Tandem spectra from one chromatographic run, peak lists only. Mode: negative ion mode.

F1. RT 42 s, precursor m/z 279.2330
1) 41.004 500
2) 61.986 500
3) 96.958 500
4) 157.127 500
5) 178.103 500
6) 189.126 500
7) 269.246 999

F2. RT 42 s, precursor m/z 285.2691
1) 68.994 81
2) 79.954 81
3) 82.954 81
4) 89.028 81
5) 281.248 577
6) 285.269 999

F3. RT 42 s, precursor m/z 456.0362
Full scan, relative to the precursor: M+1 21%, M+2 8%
1) 61.992 11
2) 93.035 173
3) 120.022 11
4) 157.001 258
5) 277.018 68
6) 353.050 19
7) 369.898 11
8) 371.058 999
9) 372.063 41
10) 375.029 11

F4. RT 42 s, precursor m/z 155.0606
1) 41.997 46
2) 59.015 999
3) 76.971 91
4) 76.977 46
5) 96.961 137
6) 155.061 91

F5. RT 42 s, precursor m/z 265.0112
1) 41.997 26
2) 59.015 26
3) 61.988 617
4) 68.996 78
5) 72.084 78
6) 79.959 203
7) 80.964 78
8) 96.960 999
9) 112.984 105
10) 112.995 52
11) 116.071 196
12) 129.056 78
13) 150.032 26
14) 171.043 26
15) 180.030 284
16) 227.191 26

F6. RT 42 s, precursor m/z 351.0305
1) 59.011 37
2) 61.988 75
3) 79.957 112
4) 94.982 37
5) 96.956 187
6) 116.064 37
7) 129.050 37
8) 171.036 37
9) 171.140 37
10) 180.023 37
11) 227.195 37
12) 255.230 999
13) 265.137 37
14) 265.155 75
15) 269.243 37
16) 287.056 37

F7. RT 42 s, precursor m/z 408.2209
1) 61.987 106
2) 96.960 53
3) 129.055 106
4) 130.062 158
5) 171.139 106
6) 255.230 999
7) 320.019 53
8) 323.172 53
9) 351.033 158
10) 351.176 53
11) 390.992 158
12) 408.220 624

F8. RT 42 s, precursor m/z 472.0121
1) 61.987 50
2) 156.997 50
3) 277.016 25
4) 353.042 25
5) 371.053 999
6) 372.053 50
7) 372.063 74
8) 410.218 25
9) 412.224 25
10) 412.250 50
11) 412.264 25

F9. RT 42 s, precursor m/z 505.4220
1) 156.994 401
2) 196.031 201
3) 199.163 201
4) 227.195 401
5) 242.035 201
6) 255.233 602
7) 281.248 602
8) 283.253 201
9) 283.267 201
10) 371.050 999
11) 372.042 201
12) 375.024 201
13) 412.236 201
14) 472.340 201

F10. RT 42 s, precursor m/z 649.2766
1) 227.199 200
2) 281.244 400
3) 371.050 799
4) 372.077 200
5) 375.032 799
6) 393.025 999
7) 472.349 200
8) 505.404 400
9) 505.429 200

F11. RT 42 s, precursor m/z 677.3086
1) 146.969 129
2) 371.023 129
3) 371.056 645
4) 371.067 258
5) 375.032 387
6) 393.034 999
7) 394.034 129
8) 649.303 129

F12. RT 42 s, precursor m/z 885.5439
1) 180.045 104
2) 371.023 52
3) 371.059 104
4) 375.032 156
5) 677.560 52
6) 885.531 999

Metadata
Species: Homo sapiens
Instrument: ABI Sciex 6600 TripleTOF
Preparation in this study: Cells washed with PBS, extracted with cold methanol/acetonitrile (1:1), dried, redissolved in acetonitrile/water; HILIC (BEH Amide) with ammonium acetate/hydroxide and acetonitrile gradient; AB Sciex 6600 TripleTOF, positive and negative modes.
Sample: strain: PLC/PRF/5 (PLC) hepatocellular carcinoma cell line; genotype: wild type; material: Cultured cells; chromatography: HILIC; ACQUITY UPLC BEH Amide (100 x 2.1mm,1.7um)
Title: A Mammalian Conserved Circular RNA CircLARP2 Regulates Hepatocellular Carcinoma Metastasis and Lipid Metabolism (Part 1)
